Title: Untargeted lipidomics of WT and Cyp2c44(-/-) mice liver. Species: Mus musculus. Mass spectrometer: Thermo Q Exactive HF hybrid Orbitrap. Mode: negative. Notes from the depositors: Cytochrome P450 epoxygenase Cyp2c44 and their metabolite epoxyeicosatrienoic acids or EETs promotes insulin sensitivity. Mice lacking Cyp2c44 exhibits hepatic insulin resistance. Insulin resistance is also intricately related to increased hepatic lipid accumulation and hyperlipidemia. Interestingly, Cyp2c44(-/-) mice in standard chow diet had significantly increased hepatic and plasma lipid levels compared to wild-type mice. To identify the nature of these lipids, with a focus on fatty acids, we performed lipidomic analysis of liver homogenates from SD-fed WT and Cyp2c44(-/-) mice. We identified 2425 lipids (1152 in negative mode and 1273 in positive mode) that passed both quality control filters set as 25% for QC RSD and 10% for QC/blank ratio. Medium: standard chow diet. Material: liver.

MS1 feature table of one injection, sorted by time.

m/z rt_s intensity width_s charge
297.0985 23 1.2e5 18 -
315.1094 23 1.2e5 19 -
288.2310 23 1.2e5 18 -
357.2287 23 1.2e5 20 -
218.1630 23 1.2e5 18 -
371.2080 23 1.2e5 19 -
323.1871 23 1.1e5 18 -
273.2078 23 1.1e5 16 -
227.1291 24 1.3e6 19 1
207.1028 24 1.1e6 19 -
219.1392 24 5.1e5 18 -
273.1862 24 4.4e5 19 1
403.3069 24 4.4e5 19 1
289.1296 24 4.3e5 19 1
267.1239 24 4.3e5 19 -
263.1653 24 3.8e5 19 1
299.1506 24 3.8e5 19 -
210.1263 24 3.8e5 18 -
241.1811 24 3.7e5 19 -
285.1346 24 3.5e5 19 -
315.1457 24 3.2e5 19 -
249.1134 24 3.0e5 20 -
208.1107 24 3.0e5 18 -
301.1299 24 2.8e5 19 -
343.2130 24 2.8e5 19 1
241.1448 24 2.8e5 19 -
299.2234 24 2.8e5 19 -
299.1142 24 2.6e5 19 -
245.1549 24 2.6e5 18 -
239.1654 24 2.5e5 19 -
267.1966 24 2.4e5 19 -
325.2027 24 2.3e5 19 -
207.0664 24 2.3e5 19 -
287.1503 24 2.2e5 19 -
297.1713 24 2.1e5 17 -
295.1556 24 2.0e5 19 -
305.2491 24 1.8e5 20 -
307.1557 24 1.8e5 18 -
275.1290 24 1.8e5 18 -
204.1157 24 1.7e5 18 -
